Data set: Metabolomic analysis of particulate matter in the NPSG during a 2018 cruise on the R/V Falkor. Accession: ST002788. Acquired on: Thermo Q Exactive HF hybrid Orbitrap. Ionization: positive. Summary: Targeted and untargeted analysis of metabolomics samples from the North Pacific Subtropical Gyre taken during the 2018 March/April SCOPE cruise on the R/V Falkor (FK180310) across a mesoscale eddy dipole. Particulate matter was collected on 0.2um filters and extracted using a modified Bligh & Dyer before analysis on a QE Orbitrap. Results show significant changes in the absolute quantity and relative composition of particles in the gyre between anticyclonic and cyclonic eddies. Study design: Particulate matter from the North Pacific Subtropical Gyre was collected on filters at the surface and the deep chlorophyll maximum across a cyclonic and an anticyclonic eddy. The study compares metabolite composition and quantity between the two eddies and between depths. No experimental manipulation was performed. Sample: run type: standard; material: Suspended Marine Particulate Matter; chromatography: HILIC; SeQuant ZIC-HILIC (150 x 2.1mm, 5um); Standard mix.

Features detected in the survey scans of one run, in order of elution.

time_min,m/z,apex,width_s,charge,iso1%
13.54,241.155,5.2e4,45,-,-
13.54,202.040,4.5e4,39,-,-
13.54,226.180,4.2e4,5,-,-
13.56,137.063,2.2e5,41,-,-
13.56,60.058,4.6e4,15,-,-
13.56,174.113,4.1e4,12,-,-
13.57,648.886,4.0e4,34,-,-
13.59,263.149,8.8e4,14,-,-
13.59,156.102,3.8e4,21,-,-
13.60,89.060,4.6e4,93,-,-
13.62,115.060,4.5e4,4,-,-
13.68,101.985,8.4e4,81,-,-
13.68,195.974,6.8e4,41,-,-
13.68,119.069,3.8e4,7,-,-
13.69,120.973,4.9e4,23,-,-
13.69,649.882,4.7e4,23,-,-
13.69,186.112,4.7e4,22,-,-
13.69,370.963,4.5e4,9,-,-
13.69,350.217,4.3e4,28,-,-
13.69,211.096,3.8e4,6,-,-
13.69,152.107,3.8e4,23,-,-
13.71,173.993,1.3e5,185,-,-
13.71,176.026,1.2e5,227,-,-
13.72,224.037,2.2e5,247,-,-
13.72,203.150,5.8e4,16,-,-
13.72,123.141,4.1e4,51,-,-
13.74,191.957,4.4e4,15,-,-
13.74,145.028,4.1e4,25,-,-
13.74,128.082,4.1e4,24,-,-
13.74,97.001,3.9e4,18,-,-
13.75,111.067,4.2e4,32,-,-
13.77,543.942,6.1e4,43,-,-
13.78,225.038,6.9e4,130,-,-
13.78,120.033,6.7e4,110,-,-
13.78,369.050,5.1e4,23,-,-
13.78,96.958,4.8e4,129,-,-
13.78,129.091,4.7e4,76,-,-
13.78,167.061,4.5e4,45,-,-
13.78,232.155,4.4e4,34,-,-
13.78,285.974,4.2e4,41,-,-
13.78,203.037,3.7e4,19,-,-
13.80,112.051,4.4e4,22,-,-
13.80,150.091,4.3e4,50,-,-
13.81,201.021,5.9e4,78,-,-
13.83,190.956,1.3e5,238,-,-
13.83,127.098,4.7e4,16,-,-
13.83,312.016,4.6e4,58,-,-
13.83,280.002,4.1e4,23,-,-
13.83,603.893,3.9e4,12,-,-
13.84,167.046,2.7e5,51,-,-
13.84,140.997,7.7e4,36,-,-
13.84,626.910,4.4e4,31,-,-
13.84,151.123,3.9e4,26,-,-
13.86,90.526,7.8e4,46,-,-
13.86,350.217,4.0e4,6,-,-
13.86,272.009,3.9e4,18,-,-
13.86,144.031,3.8e4,14,-,-
13.87,246.170,5.1e4,109,-,-
13.89,151.075,4.2e4,23,-,-
13.89,244.154,4.1e4,27,-,-
13.89,249.185,4.1e4,6,-,-
13.90,183.032,8.8e4,14,-,-
13.90,112.087,5.3e4,14,-,-
13.90,276.181,4.3e4,22,-,-
13.90,331.962,4.2e4,13,-,-
13.92,102.128,4.3e4,25,-,-
13.93,104.908,5.2e4,104,-,-
13.95,123.394,6.0e4,9,-,-
13.98,101.028,8.3e4,57,-,-
13.99,128.071,3.9e4,28,-,-
14.01,135.081,4.3e4,10,-,-
14.02,241.943,5.3e4,5,-,-
14.02,199.181,3.8e4,17,-,-
14.05,282.970,8.4e4,6,-,-
14.05,328.995,6.8e4,35,-,-
14.05,336.326,5.2e4,83,-,-
14.05,288.964,5.2e4,4,-,-
14.05,223.096,5.0e4,80,-,-
14.07,81.070,6.1e4,26,-,-
14.07,344.916,3.9e4,4,-,-
14.08,351.966,5.7e4,7,-,-
14.08,287.002,5.6e4,33,-,-
14.08,220.971,5.6e4,23,-,-
14.08,161.096,4.3e4,103,-,-
14.10,195.959,1.1e5,22,-,-
14.10,251.985,1.1e5,29,-,-
14.10,264.013,1.0e5,25,-,-
14.10,469.904,7.4e4,5,-,-
14.10,310.310,7.3e4,29,-,-
14.10,266.977,6.8e4,22,-,-
14.10,253.143,5.6e4,41,-,-
14.10,135.117,4.7e4,12,-,-
14.10,201.951,4.3e4,9,-,-
14.10,237.149,4.3e4,37,-,-
14.10,139.087,3.7e4,4,-,-
14.11,292.014,2.6e5,32,-,-
14.11,404.987,1.3e5,25,-,-
14.11,178.997,9.3e4,22,-,-
14.11,342.941,9.1e4,25,-,-
14.11,223.012,8.4e4,25,-,-
14.11,205.994,7.4e4,30,-,-
14.11,374.932,6.8e4,10,-,-
14.11,230.139,5.7e4,11,-,-
14.11,512.843,5.7e4,11,-,-
14.11,169.050,5.5e4,29,-,-
14.11,656.833,4.6e4,12,-,-
14.11,97.040,4.4e4,78,-,-
14.11,276.181,4.4e4,9,-,-
14.11,96.045,4.3e4,100,-,-
14.13,322.934,2.1e5,25,-,-
14.13,364.962,1.8e5,25,-,-
14.13,436.879,1.4e5,22,-,-
14.13,379.938,1.3e5,26,-,-
14.13,83.039,8.1e4,11,-,-
14.13,707.796,6.5e4,14,-,-
14.13,278.969,6.1e4,15,-,-
14.13,302.014,4.9e4,7,-,-
14.13,308.170,4.4e4,9,-,-
14.13,447.930,4.2e4,9,-,-
14.13,211.097,4.1e4,21,-,-
14.14,220.024,1.6e5,22,-,-
14.14,497.866,1.4e5,18,-,-
14.14,213.099,1.2e5,22,-,-
14.14,498.862,1.2e5,19,-,-
14.14,213.148,6.6e4,13,-,-
14.14,483.899,6.5e4,14,-,-
14.14,817.849,4.6e4,7,-,-
14.14,274.274,4.5e4,36,-,-
14.14,64.017,4.5e4,6,-,-
14.14,512.878,4.3e4,8,-,-
14.14,149.096,4.3e4,120,-,-
14.16,511.895,3.0e5,15,-,-
14.16,333.969,2.8e5,18,-,-
14.16,236.985,2.5e5,22,-,-
14.16,481.904,2.4e5,13,-,-
14.16,461.928,2.3e5,21,1,42
14.16,135.024,2.2e5,15,-,-
14.16,296.972,1.8e5,15,-,-
14.16,609.863,1.6e5,14,1,37
14.16,469.919,1.5e5,15,-,-
14.16,585.860,1.3e5,18,-,-
14.16,513.893,1.3e5,16,-,-
14.16,407.936,1.1e5,16,-,-
14.16,241.004,1.0e5,25,-,-
14.16,535.895,1.0e5,14,-,-
14.16,194.085,9.8e4,33,-,-
14.16,705.799,7.4e4,20,-,-
14.16,551.873,7.0e4,15,-,-
14.16,581.864,6.5e4,24,-,-
14.16,625.840,6.0e4,9,-,-
14.16,595.000,6.0e4,8,-,-
14.16,209.117,5.9e4,45,-,-
14.16,626.889,5.7e4,11,-,-
14.16,158.154,5.6e4,46,-,-
14.16,271.154,4.8e4,4,-,-
14.16,383.968,4.8e4,13,-,-
14.16,96.081,4.0e4,5,-,-
14.16,709.994,3.9e4,6,-,-
14.17,340.945,2.5e5,24,1,31
14.17,810.908,2.4e5,12,1,27
14.17,593.004,2.4e5,12,-,-
14.17,510.847,1.7e5,14,-,-
14.17,280.263,1.1e5,41,-,-
14.17,655.832,8.0e4,17,-,-
14.17,163.968,8.0e4,28,-,-
14.17,403.940,6.7e4,33,-,-
14.17,598.892,6.0e4,12,-,-
14.17,226.180,5.2e4,55,-,-
14.17,227.305,4.7e4,128,-,-
14.17,232.991,4.6e4,7,-,-
14.19,478.010,2.6e5,13,-,-
14.19,103.051,2.5e5,23,-,-
14.19,568.836,1.6e5,13,1,38
14.19,700.857,1.3e5,13,1,39
14.19,707.997,1.3e5,10,-,-
14.19,250.017,1.3e5,13,-,-
14.19,596.897,1.1e5,13,-,-
14.19,294.938,9.8e4,14,-,-
14.19,685.827,6.3e4,8,-,-
14.19,365.011,6.2e4,9,-,-
14.19,798.824,5.9e4,9,-,-
14.19,246.170,4.2e4,4,-,-
14.19,117.091,4.2e4,128,-,-
14.20,448.899,2.6e5,15,1,20
14.20,205.001,1.6e5,24,-,-
14.20,683.830,1.2e5,15,-,-
14.20,206.991,1.0e5,29,-,-
14.20,369.955,9.3e4,15,-,-
14.20,162.971,8.8e4,15,-,-
14.20,306.975,7.7e4,32,-,-
14.20,181.979,7.3e4,29,-,-
14.20,815.852,7.1e4,13,-,-
14.20,584.913,7.0e4,13,-,-
14.20,270.975,6.2e4,9,-,-
14.20,711.891,6.1e4,7,-,-
14.20,586.864,6.0e4,7,-,-
14.20,198.040,5.9e4,24,-,-
14.20,480.006,5.9e4,7,-,-
14.20,253.949,5.4e4,8,-,-
14.20,584.813,5.1e4,7,-,-
